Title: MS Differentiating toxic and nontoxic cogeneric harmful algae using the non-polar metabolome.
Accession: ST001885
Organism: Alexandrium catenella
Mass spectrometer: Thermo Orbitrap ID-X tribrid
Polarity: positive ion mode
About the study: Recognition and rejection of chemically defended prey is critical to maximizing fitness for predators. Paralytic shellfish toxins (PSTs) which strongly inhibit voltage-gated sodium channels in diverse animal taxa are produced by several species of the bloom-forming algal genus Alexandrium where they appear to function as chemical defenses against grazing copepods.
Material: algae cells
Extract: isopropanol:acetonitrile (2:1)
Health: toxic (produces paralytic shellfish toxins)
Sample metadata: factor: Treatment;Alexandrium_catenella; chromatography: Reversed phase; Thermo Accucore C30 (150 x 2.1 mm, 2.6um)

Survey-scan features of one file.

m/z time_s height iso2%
573.488 475 6.9e5 -
549.488 475 3.7e6 -
950.817 475 3.3e6 -
173.449 475 2.7e6 -
1693.428 475 2.5e6 -
904.823 475 1.4e6 -
955.842 475 1.0e6 -
596.475 475 8.6e5 -
1750.415 476 2.1e6 -
856.740 476 1.1e6 -
1513.463 476 9.5e5 -
926.807 476 8.3e5 -
537.441 476 4.7e5 -
1646.447 477 3.5e6 -
780.708 477 1.9e6 -
1724.398 477 1.2e6 -
915.684 477 1.2e6 -
910.769 477 6.4e5 -
623.504 477 6.4e5 -
967.843 477 3.2e6 -
951.821 477 2.8e6 -
954.791 477 1.7e6 -
764.749 477 1.3e6 -
910.786 477 7.7e5 -
1751.418 478 2.7e6 37
790.765 478 1.8e6 -
1779.445 478 8.4e5 -
949.795 478 2.7e6 -
1802.446 478 9.8e5 79
1848.509 478 9.7e5 -
686.611 478 6.1e5 -
1030.880 479 3.4e6 29
1174.880 479 3.0e6 34
1823.505 479 1.8e6 108
766.650 479 1.6e6 -
536.438 479 1.2e6 -
1162.901 479 6.8e5 -
1821.492 479 5.2e5 -
962.817 479 4.9e5 -
974.817 479 1.5e6 -
976.832 479 9.4e5 -
877.870 479 7.9e5 -
1875.531 479 7.5e5 -
1828.459 479 7.1e5 -
1040.864 480 2.7e6 29
951.741 480 2.0e6 35
1054.880 480 1.7e6 31
975.741 480 1.6e6 43
1098.848 480 1.2e6 -
932.771 480 9.8e5 -
998.818 480 9.4e5 -
958.785 480 8.2e5 -
478.389 480 3.5e6 -
1186.901 480 1.4e6 -
1805.462 480 6.1e5 -
859.759 480 5.6e5 -
436.342 480 4.5e5 -
492.405 481 1.7e6 -
968.770 482 1.6e6 -
994.786 482 9.0e5 -
750.559 482 5.0e5 -
1749.489 482 3.5e6 92
929.836 482 3.0e6 -
849.695 482 2.5e6 11
832.739 482 2.4e6 16
1776.508 482 2.2e6 37
1728.430 482 1.5e6 55
1754.444 482 1.2e6 71
1188.916 482 1.2e6 -
1801.512 482 1.1e6 -
1702.415 482 7.5e5 -
1500.125 482 7.2e5 35
891.683 482 5.1e5 -
1190.924 482 4.8e5 -
597.488 482 3.9e5 -
934.786 483 3.6e6 -
882.755 483 2.9e6 23
1586.482 483 6.1e5 -
1092.895 483 5.0e5 -
1780.456 483 4.8e5 -
969.713 483 4.0e5 -
1284.990 483 7.0e5 -
852.797 483 6.9e5 -
806.723 484 1.6e6 -
1270.974 484 1.1e6 41
1703.419 484 8.1e5 -
1679.418 484 8.0e5 -
1621.429 484 2.7e6 -
1697.460 484 2.4e6 -
956.807 484 2.3e6 23
852.765 484 1.6e6 -
1652.400 484 1.3e6 44
1189.920 484 9.6e5 -
1587.482 484 8.9e5 60
1205.851 484 6.4e5 -
867.666 484 5.9e5 -
1978.587 485 8.9e5 -
1596.417 485 8.4e5 -
1626.383 485 6.7e5 -
495.441 485 3.3e6 -
1720.466 485 2.7e6 -
835.750 485 2.0e6 -
1726.462 485 1.7e6 -
1186.004 485 1.4e6 -
1671.444 485 1.4e6 -
1185.000 485 9.7e5 -
801.131 485 4.3e5 -
1550.353 486 2.5e6 82
848.770 486 7.1e5 -
815.653 486 6.8e5 -
808.739 486 6.2e5 -
777.697 486 5.9e5 -
1066.879 486 5.5e5 -
1519.382 487 2.1e6 52
773.663 487 1.6e6 -
173.448 487 1.6e6 -
523.472 487 1.4e6 -
836.770 487 1.4e6 -
1678.414 487 9.1e5 -
338.342 487 5.1e5 -
1482.272 488 3.3e6 46
1602.384 488 1.5e6 -
1628.399 488 7.9e5 -
1451.301 488 3.7e6 61
1026.839 488 8.7e5 -
853.717 488 8.2e5 -
968.856 489 2.9e6 -
741.654 489 2.1e6 -
944.770 489 1.7e6 -
1776.509 489 1.6e6 -
854.760 489 1.3e6 -
924.803 489 1.2e6 -
1475.069 489 7.6e5 -
903.734 489 7.2e5 -
787.721 489 4.7e5 -
1215.935 489 4.5e5 -
1606.383 489 1.6e6 -
1536.310 489 1.3e6 -
1730.446 489 5.9e5 -
727.638 490 3.9e6 12
1553.348 490 3.6e6 65
940.833 490 3.2e6 -
1699.475 490 3.2e6 -
1650.462 490 3.2e6 30
1024.833 490 2.5e6 -
726.643 490 1.4e6 -
1090.904 490 1.3e6 -
875.710 490 1.3e6 -
1731.425 490 1.1e6 92
547.472 490 9.7e5 -
876.801 490 8.7e5 -
1852.540 490 7.4e5 -
918.840 490 2.7e6 -
851.710 490 2.6e6 -
1118.911 490 2.5e6 40
954.848 490 2.4e6 -
1508.288 490 1.9e6 58
902.729 490 1.9e6 -
1585.323 490 1.8e6 -
1132.927 490 1.6e6 50
742.675 490 1.1e6 -
742.657 490 1.0e6 -
1144.926 490 9.7e5 -
849.774 490 8.7e5 -
1928.572 490 7.9e5 -
1877.553 490 7.1e5 -
1086.870 490 7.0e5 -
1158.942 490 5.6e5 -
1534.303 491 2.4e6 -
858.755 491 1.2e6 -
902.817 491 1.1e6 -
1584.319 491 1.0e6 -
1662.499 491 9.9e5 -
833.743 491 9.7e5 -
1001.827 491 5.7e5 -
361.222 491 5.0e5 -
1079.803 491 3.7e5 -
825.694 491 2.9e6 -
1053.788 491 1.8e6 -
1203.914 491 1.4e6 -
704.639 491 6.8e5 -
1114.901 492 2.7e6 32
1654.415 492 8.1e5 -
1088.885 492 6.9e5 -
279.159 492 6.0e5 -
1704.431 492 5.5e5 66
493.408 492 3.7e5 -
852.713 493 2.3e6 -
479.392 493 9.8e5 -
1214.932 493 8.8e5 -
809.743 493 5.8e5 -
1731.452 493 4.7e5 -
750.559 493 4.2e5 -
1794.485 493 2.3e6 -
834.755 493 1.9e6 -
1556.367 493 1.4e6 -
1632.399 493 7.4e5 -
934.786 493 6.8e5 -
954.791 494 3.1e6 27
877.726 494 2.4e6 -
1605.380 494 1.7e6 74
1756.461 494 6.2e5 -
926.818 494 3.7e5 -
1677.483 494 1.3e6 -
1783.481 494 1.0e6 -
995.874 495 3.1e6 -
976.833 495 1.9e6 -
955.763 495 9.4e5 -
1701.489 495 2.5e6 64
900.798 495 2.1e6 -
965.836 495 1.2e6 -
928.833 495 1.1e6 -
1880.572 496 3.5e6 41
931.824 496 5.3e5 -
1009.890 496 2.8e6 -
551.504 496 1.4e6 -
914.868 496 1.0e6 -
649.519 496 9.4e5 -
905.759 496 9.0e5 -
930.808 496 8.3e5 -
1850.500 496 7.3e5 -
577.519 497 3.5e6 -
173.449 497 2.3e6 -
1004.864 497 1.2e6 -
311.237 497 5.7e5 -
964.833 498 1.5e6 -
623.503 498 1.5e6 -
937.800 498 1.4e6 -
1750.494 498 9.9e5 -
943.715 498 9.4e5 -
978.848 498 3.1e6 -
808.739 498 1.3e6 -
1781.465 498 9.5e5 -
963.812 499 1.5e6 -
868.739 499 1.4e6 -
952.833 499 1.4e6 -
173.448 499 2.2e6 -
1832.493 499 2.0e6 -
1806.478 499 1.6e6 109
1737.516 499 9.8e5 -
940.833 499 8.0e5 -
1021.890 499 6.5e5 -
1879.568 500 2.4e6 -
1152.895 500 2.0e6 -
953.836 500 1.4e6 -
1782.471 500 1.1e6 -
338.342 500 5.5e5 -
1117.920 500 4.9e5 -
1050.849 500 1.1e6 -
1858.509 500 1.1e6 -
995.729 500 5.6e5 -
1883.588 500 5.5e5 -
1030.880 500 5.3e5 -
1869.505 501 2.6e6 -
1868.503 501 1.3e6 -
1885.527 501 8.4e5 -
279.159 501 7.5e5 -
1216.948 501 5.1e5 -
1887.537 501 4.4e5 -
1908.596 501 4.3e5 -
1905.584 501 7.9e5 76
1931.599 501 6.4e5 71
1939.583 501 6.1e5 -
953.757 502 3.8e6 21
492.405 502 2.4e6 -
1002.848 502 2.2e6 -
458.420 502 7.4e5 -
796.738 502 7.2e5 -
770.706 502 6.6e5 -
835.759 502 5.9e5 -
1941.582 502 5.1e5 68
472.436 502 4.8e5 -
1911.542 502 4.4e5 -
995.746 502 4.4e5 -
894.755 503 3.2e6 -
794.724 503 2.5e6 -
868.739 503 2.4e6 -
968.770 503 1.5e6 -
886.693 503 7.2e5 -
750.559 503 5.6e5 -
464.373 503 4.6e5 -
1003.772 503 4.5e5 -
764.575 503 3.9e5 -
955.773 504 1.1e6 -
1115.905 504 7.7e5 -
413.266 504 4.0e5 -
877.726 504 1.6e6 -
1026.849 504 1.5e6 -
903.742 504 1.4e6 -
1020.896 504 1.1e6 31
1126.880 504 8.7e5 48
1034.911 504 8.2e5 31
1832.571 504 8.2e5 -
886.786 504 7.8e5 -
1243.967 504 4.7e5 -
972.802 504 4.6e5 -
860.770 505 3.1e6 15
942.849 505 2.6e6 -
968.864 505 2.0e6 25
982.880 505 1.5e6 27
948.780 505 1.3e6 -
1806.556 505 8.4e5 -
1760.493 505 5.9e5 103
1753.522 505 9.6e5 -
1779.537 505 7.7e5 -
1735.481 505 6.4e5 -
936.802 505 5.0e5 -
904.833 506 3.5e6 -
1755.537 506 3.5e6 69
1729.522 506 2.7e6 63
889.797 506 1.4e6 -
890.818 506 1.2e6 -
1239.048 506 6.9e5 -
1703.506 506 2.1e6 -
1677.491 506 1.6e6 -
831.744 507 8.1e5 -
854.759 507 1.6e6 -
1850.488 507 6.4e5 -
855.845 507 5.7e5 -
603.535 508 2.7e6 -
1632.492 508 2.3e6 -
1214.035 508 7.9e5 -
524.475 509 3.7e6 -
173.448 509 2.5e6 -
863.781 509 1.8e6 -
855.762 509 1.1e6 -
1606.415 509 9.5e5 -
816.086 509 7.3e5 -
841.783 509 5.2e5 -
577.519 510 3.1e6 -
173.449 510 2.3e6 -
1024.833 510 2.0e6 -
1607.419 510 1.5e6 -
880.832 510 2.2e6 -
852.793 510 1.5e6 -
1213.031 510 1.4e6 -
1942.522 510 1.1e6 -
890.800 510 7.6e5 -
878.817 511 3.7e6 -
864.802 511 1.2e6 -
802.698 511 6.5e5 -
880.833 512 2.6e6 -
1140.916 512 2.4e6 -
908.807 512 2.1e6 -
279.159 512 7.8e5 -
984.894 512 7.7e5 -
1755.537 512 6.3e5 -
1731.536 512 2.6e6 74
882.791 512 1.3e6 -
896.770 512 1.0e6 -
1280.958 512 8.9e5 -
894.755 512 7.9e5 -
1092.917 512 6.5e5 -
927.822 512 5.5e5 -
575.503 512 5.2e5 -
1000.833 513 1.4e6 -
1710.478 513 1.3e6 83
801.694 513 1.0e6 -
1730.526 513 9.6e5 -
1703.507 513 8.4e5 -
1736.493 513 8.0e5 100
1757.547 513 8.0e5 -
1118.929 513 5.5e5 -
1042.880 513 4.9e5 -
1781.551 513 4.8e5 -
794.724 513 4.1e5 -
902.817 513 2.5e6 -
930.849 513 1.2e6 -
887.789 513 7.9e5 -
834.755 513 4.1e5 -
968.864 514 1.3e6 -
982.880 514 1.2e6 -
1076.864 514 1.1e6 27
916.833 514 5.7e5 -
1027.852 514 4.6e5 -
700.628 514 4.2e5 -
895.715 514 4.0e5 -
903.741 515 1.1e6 -
1147.888 515 1.1e6 30
860.770 515 6.9e5 -
1026.849 515 3.9e5 -
728.659 515 1.4e6 -
868.739 516 8.1e5 -
1213.011 516 6.0e5 -
888.801 516 5.6e5 -
1227.026 516 5.0e5 -
436.342 516 4.1e5 -
1239.005 516 3.5e6 39
1182.942 516 1.4e6 48
1116.917 516 1.1e6 -
1181.922 516 5.8e5 -
750.559 516 5.4e5 -
1175.840 516 4.6e5 -
1210.974 516 3.9e5 -
1224.990 517 4.4e6 38
1133.851 517 2.8e6 38
1198.974 517 2.8e6 49
952.834 517 5.3e5 -
480.396 517 3.9e5 -
976.833 517 3.6e6 -
